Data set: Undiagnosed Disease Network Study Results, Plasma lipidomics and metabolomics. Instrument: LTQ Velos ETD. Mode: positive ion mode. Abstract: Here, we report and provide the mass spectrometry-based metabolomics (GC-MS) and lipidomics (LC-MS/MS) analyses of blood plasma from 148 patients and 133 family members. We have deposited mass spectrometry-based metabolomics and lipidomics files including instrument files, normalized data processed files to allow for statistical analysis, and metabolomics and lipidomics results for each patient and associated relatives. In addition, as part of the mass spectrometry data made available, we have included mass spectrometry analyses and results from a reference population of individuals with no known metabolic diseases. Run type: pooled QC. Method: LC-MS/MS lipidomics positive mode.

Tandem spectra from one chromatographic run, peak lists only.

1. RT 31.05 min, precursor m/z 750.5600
mass | rel_int
---: | ---:
620.4743 | 268
626.6700 | 126
665.3667 | 392
676.4403 | 149
689.9330 | 194
690.5975 | 460
691.3648 | 167
692.4512 | 300
693.2618 | 123
707.4430 | 122
714.5248 | 202
732.2042 | 228
732.8275 | 999
733.7163 | 383

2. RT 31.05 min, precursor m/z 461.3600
mass | rel_int
---: | ---:
109.1001 | 57
123.0412 | 126
149.0235 | 999
165.1656 | 55
181.0828 | 110
195.1019 | 85
240.1208 | 56
255.1215 | 176
269.1371 | 114
329.1896 | 95
339.9590 | 53
442.2609 | 54
443.3613 | 59
461.3556 | 730

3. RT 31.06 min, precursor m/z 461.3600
mass | rel_int
---: | ---:
85.0886 | 297
99.1176 | 253
141.1241 | 685
155.1334 | 507
289.1364 | 789
303.1432 | 653
307.2582 | 327
321.2346 | 207
387.2220 | 140
401.1004 | 441
403.1180 | 239
425.3572 | 119
443.2622 | 999
444.2256 | 350

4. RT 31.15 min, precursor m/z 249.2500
mass | rel_int
---: | ---:
132.1377 | 999
203.2428 | 21
231.1732 | 121

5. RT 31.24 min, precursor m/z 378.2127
mass | rel_int
---: | ---:
99.1331 | 178
115.0789 | 115
123.1650 | 101
157.1721 | 88
290.2722 | 86
293.2016 | 81
318.0247 | 272
319.1500 | 211
320.2524 | 127
336.2473 | 83
342.2243 | 102
343.1253 | 101
360.2977 | 999
361.2856 | 359

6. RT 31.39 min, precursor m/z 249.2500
mass | rel_int
---: | ---:
118.1078 | 264
132.0927 | 999
231.1345 | 110

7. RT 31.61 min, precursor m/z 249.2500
mass | rel_int
---: | ---:
118.1049 | 294
132.1431 | 999
203.1136 | 28
207.2347 | 24
231.2597 | 101

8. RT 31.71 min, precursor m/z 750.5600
mass | rel_int
---: | ---:
619.4478 | 117
620.4014 | 192
626.5134 | 114
663.6171 | 133
665.3333 | 321
674.5521 | 118
676.6536 | 122
690.4070 | 556
692.4420 | 363
706.4307 | 160
715.5731 | 120
732.6271 | 999
733.5500 | 258
739.1843 | 124

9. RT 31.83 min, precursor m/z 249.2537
mass | rel_int
---: | ---:
118.0964 | 318
132.1095 | 999
132.8426 | 30
189.1324 | 24
231.0672 | 102

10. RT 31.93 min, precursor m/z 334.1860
mass | rel_int
---: | ---:
97.1348 | 104
99.0604 | 92
100.9837 | 173
109.1331 | 108
123.1348 | 114
157.0945 | 125
171.1483 | 198
215.1383 | 453
248.9769 | 123
274.1198 | 280
290.1710 | 113
292.2242 | 100
316.1525 | 999
317.1249 | 730

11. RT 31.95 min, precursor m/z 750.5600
mass | rel_int
---: | ---:
620.3762 | 39
626.6001 | 36
662.6078 | 45
665.1671 | 92
676.5575 | 31
689.8795 | 60
690.5139 | 130
692.3858 | 86
714.4931 | 49
715.5347 | 47
731.9772 | 42
732.6852 | 210
733.5597 | 94
750.5585 | 999

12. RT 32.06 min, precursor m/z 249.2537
mass | rel_int
---: | ---:
118.1044 | 279
132.1588 | 999
189.1405 | 22
203.1893 | 23
231.1716 | 93

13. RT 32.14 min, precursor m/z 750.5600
mass | rel_int
---: | ---:
626.7267 | 178
650.0624 | 181
665.3050 | 628
676.4333 | 226
687.4487 | 266
689.8946 | 422
690.6472 | 873
692.4106 | 373
706.5247 | 205
714.3249 | 219
715.6396 | 211
732.1385 | 999
732.8107 | 946
733.6104 | 551

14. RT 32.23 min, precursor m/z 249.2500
mass | rel_int
---: | ---:
118.1527 | 257
132.1214 | 999
189.1537 | 23
207.1078 | 24
231.1760 | 114

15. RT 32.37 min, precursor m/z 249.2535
mass | rel_int
---: | ---:
118.1294 | 288
132.1077 | 999
231.2533 | 106

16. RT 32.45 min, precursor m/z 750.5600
mass | rel_int
---: | ---:
506.4060 | 106
620.5650 | 137
626.6317 | 123
662.7205 | 102
663.6193 | 103
665.3355 | 287
676.6595 | 109
690.2704 | 614
692.4985 | 225
714.3185 | 149
715.5557 | 156
731.7637 | 139
732.6859 | 999
733.6193 | 351

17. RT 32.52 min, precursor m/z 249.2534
mass | rel_int
---: | ---:
118.1070 | 257
132.1454 | 999
191.1735 | 25
203.1571 | 20
231.1725 | 96

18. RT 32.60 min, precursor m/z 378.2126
mass | rel_int
---: | ---:
97.0647 | 629
99.0440 | 999
102.0808 | 333
123.0803 | 777
129.9536 | 429
141.0913 | 530
218.1351 | 418
320.1087 | 420
328.0399 | 403
360.1790 | 570
360.2572 | 422

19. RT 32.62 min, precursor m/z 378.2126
mass | rel_int
---: | ---:
97.0889 | 177
99.1064 | 247
101.0487 | 177
115.1127 | 169
123.1177 | 237
141.1499 | 246
318.1112 | 654
319.1994 | 319
320.2037 | 236
332.0277 | 153
342.2082 | 208
343.1562 | 155
360.2380 | 999
361.2518 | 694

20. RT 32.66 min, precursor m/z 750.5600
mass | rel_int
---: | ---:
493.1340 | 136
562.2061 | 141
620.5053 | 199
665.2665 | 509
666.2314 | 156
689.6765 | 290
690.5369 | 617
691.4565 | 151
692.5427 | 180
714.3740 | 146
715.4153 | 245
732.0418 | 479
732.7544 | 999
733.5265 | 265

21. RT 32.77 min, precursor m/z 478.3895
mass | rel_int
---: | ---:
391.2577 | 142
393.0548 | 158
417.4523 | 110
418.2128 | 353
419.1847 | 442
420.3470 | 202
421.2302 | 252
433.3659 | 118
434.3875 | 114
435.2155 | 119
443.2614 | 228
459.7799 | 215
460.4648 | 757
461.2974 | 999

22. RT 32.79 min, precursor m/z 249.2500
mass | rel_int
---: | ---:
118.1408 | 274
132.1298 | 999
231.1613 | 122

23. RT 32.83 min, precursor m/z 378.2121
mass | rel_int
---: | ---:
95.0853 | 457
97.0646 | 512
99.0440 | 848
101.0594 | 594
109.0648 | 389
123.0805 | 999
123.1173 | 371
141.0920 | 645
142.0990 | 491
171.1160 | 354
318.1660 | 408
360.1439 | 376
360.2451 | 480
360.2897 | 521

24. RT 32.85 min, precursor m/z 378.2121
mass | rel_int
---: | ---:
99.0398 | 107
111.1406 | 107
112.9978 | 127
115.1509 | 123
157.1314 | 156
289.1678 | 104
318.2078 | 296
319.1747 | 223
320.0980 | 177
336.2437 | 120
342.1675 | 153
343.1210 | 176
360.2025 | 999
361.1459 | 651

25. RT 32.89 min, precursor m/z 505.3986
mass | rel_int
---: | ---:
375.2535 | 22
391.2228 | 30
403.0906 | 25
417.3441 | 22
421.1521 | 22
428.4196 | 21
445.3066 | 98
447.3132 | 74
461.2938 | 32
469.3417 | 40
487.3533 | 275
488.3582 | 83
496.8325 | 33
505.4051 | 999

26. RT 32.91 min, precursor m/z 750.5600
mass | rel_int
---: | ---:
618.4993 | 90
620.4759 | 164
665.3397 | 409
666.2573 | 122
689.8320 | 188
690.6057 | 398
691.6349 | 87
692.5471 | 224
707.2769 | 126
713.9612 | 122
714.7967 | 146
715.6072 | 113
732.6643 | 999
733.6429 | 281

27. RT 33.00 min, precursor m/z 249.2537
mass | rel_int
---: | ---:
118.1379 | 312
132.1436 | 999
203.2081 | 23
207.2533 | 25
231.1865 | 92

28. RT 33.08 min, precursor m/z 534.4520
mass | rel_int
---: | ---:
415.9628 | 74
449.1298 | 172
473.4894 | 100
474.3121 | 276
475.1747 | 257
476.2234 | 219
477.3005 | 143
491.2830 | 77
493.1121 | 79
498.7749 | 166
499.4618 | 182
516.3596 | 675
517.3475 | 999
525.5244 | 420

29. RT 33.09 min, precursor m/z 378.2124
mass | rel_int
---: | ---:
97.0551 | 89
99.0838 | 149
113.0544 | 142
115.0642 | 169
123.1425 | 114
157.0908 | 87
248.1811 | 80
292.8750 | 119
318.1370 | 320
319.1959 | 170
342.3163 | 112
343.2414 | 137
360.1636 | 999
361.1445 | 517

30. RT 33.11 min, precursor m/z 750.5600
mass | rel_int
---: | ---:
494.0754 | 98
562.3494 | 98
620.4629 | 211
626.6596 | 130
665.3133 | 383
676.6331 | 186
687.2177 | 113
689.6729 | 179
690.4727 | 519
692.4354 | 216
706.3952 | 129
715.5327 | 157
732.5383 | 999
733.4597 | 304

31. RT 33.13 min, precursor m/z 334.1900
mass | rel_int
---: | ---:
101.0969 | 136
113.1183 | 119
115.0910 | 164
149.0959 | 124
157.1604 | 129
167.1111 | 132
171.2104 | 122
215.0988 | 611
274.2421 | 265
292.9328 | 152
298.2536 | 149
299.2054 | 133
316.2004 | 999
317.2342 | 558

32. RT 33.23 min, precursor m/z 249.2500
mass | rel_int
---: | ---:
118.1001 | 297
132.0810 | 999
207.0904 | 21
231.1659 | 85

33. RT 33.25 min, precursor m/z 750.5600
mass | rel_int
---: | ---:
137.0921 | 539
143.8979 | 442
170.8758 | 482
281.8944 | 491
283.2661 | 999
318.1977 | 375
384.4632 | 492
395.4393 | 429
564.3594 | 409
689.5201 | 659
732.7765 | 639

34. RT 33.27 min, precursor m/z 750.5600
mass | rel_int
---: | ---:
562.3088 | 132
620.5079 | 198
649.4697 | 159
662.6625 | 157
665.2670 | 416
666.1702 | 135
689.7921 | 225
690.5734 | 623
692.4362 | 164
693.2029 | 151
714.3170 | 174
731.9100 | 180
732.6937 | 999
733.5124 | 412

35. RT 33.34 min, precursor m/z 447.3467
mass | rel_int
---: | ---:
85.1050 | 337
86.1020 | 82
100.1300 | 84
141.1161 | 904
148.9644 | 65
289.1290 | 731
290.1447 | 999
307.2599 | 203
308.2028 | 329
388.1741 | 94
389.0733 | 62
413.2112 | 78
430.3397 | 219
431.2124 | 288

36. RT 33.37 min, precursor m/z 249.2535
mass | rel_int
---: | ---:
118.1089 | 291
132.1372 | 999
189.2115 | 20
191.1237 | 27
231.1764 | 103

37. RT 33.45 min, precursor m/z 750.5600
mass | rel_int
---: | ---:
662.5698 | 57
665.4381 | 115
689.8566 | 58
690.5616 | 144
692.3070 | 62
704.2622 | 40
706.4108 | 44
714.4078 | 53
715.5057 | 57
732.0092 | 69
732.6531 | 397
733.5079 | 109
741.8409 | 41
750.5660 | 999

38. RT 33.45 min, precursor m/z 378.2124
mass | rel_int
---: | ---:
97.0644 | 684
99.0440 | 999
109.1010 | 629
141.0910 | 924
145.8692 | 451
198.9305 | 526
199.1358 | 741
309.1348 | 498
335.8288 | 630
348.4187 | 461
360.1106 | 498
360.1828 | 440
360.2463 | 749
360.2845 | 680

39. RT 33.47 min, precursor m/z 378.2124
mass | rel_int
---: | ---:
97.1162 | 161
115.1246 | 121
157.0207 | 136
181.1821 | 90
195.1647 | 82
248.1821 | 102
315.2229 | 84
318.2358 | 264
319.2484 | 222
320.3481 | 86
334.3099 | 121
343.3111 | 85
360.2993 | 999
361.2194 | 593

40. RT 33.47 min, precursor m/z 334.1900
mass | rel_int
---: | ---:
97.0645 | 200
98.8942 | 86
99.0436 | 119
101.0592 | 87
104.9921 | 265
106.0776 | 84
179.1103 | 99
180.0385 | 76
215.1281 | 999
274.1779 | 91
290.9391 | 81
316.1910 | 253
316.2284 | 147
317.1762 | 83

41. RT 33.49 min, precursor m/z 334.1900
mass | rel_int
---: | ---:
113.1453 | 116
123.1333 | 117
157.0898 | 122
169.1567 | 173
171.1338 | 204
203.2233 | 175
215.1021 | 504
249.0562 | 134
274.1914 | 202
276.0465 | 232
290.0754 | 115
299.0477 | 142
316.1208 | 999
317.1604 | 724

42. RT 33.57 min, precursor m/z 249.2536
mass | rel_int
---: | ---:
118.1167 | 297
132.1407 | 999
203.1608 | 23
231.1701 | 88

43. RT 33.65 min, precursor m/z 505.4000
mass | rel_int
---: | ---:
391.1252 | 97
405.3065 | 76
417.0126 | 150
431.2748 | 71
443.4120 | 85
445.1426 | 389
446.3368 | 107
447.2046 | 269
459.3379 | 113
461.2388 | 163
469.3542 | 137
487.2998 | 999
488.2788 | 391
497.0296 | 96

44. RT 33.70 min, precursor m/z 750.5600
mass | rel_int
---: | ---:
629.3229 | 132
661.4510 | 149
662.5189 | 212
665.4221 | 381
674.5978 | 148
689.9047 | 214
690.5894 | 475
691.4360 | 187
692.4855 | 286
714.3757 | 205
715.4513 | 185
731.8264 | 307
732.8204 | 999
733.6970 | 391

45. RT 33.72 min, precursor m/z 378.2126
mass | rel_int
---: | ---:
97.1059 | 142
101.1169 | 110
113.0367 | 143
115.1127 | 86
248.2362 | 152
318.2547 | 335
319.1451 | 233
320.2271 | 90
332.3374 | 152
342.2560 | 140
343.2110 | 174
359.3789 | 199
360.2952 | 999
361.2283 | 503

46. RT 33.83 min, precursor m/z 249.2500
mass | rel_int
---: | ---:
118.1007 | 248
132.1361 | 999
189.1245 | 26
203.2028 | 23
207.1896 | 22
231.1879 | 114

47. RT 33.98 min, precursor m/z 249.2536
mass | rel_int
---: | ---:
118.1013 | 295
132.1003 | 999
189.1253 | 25
207.1146 | 20
231.1383 | 98
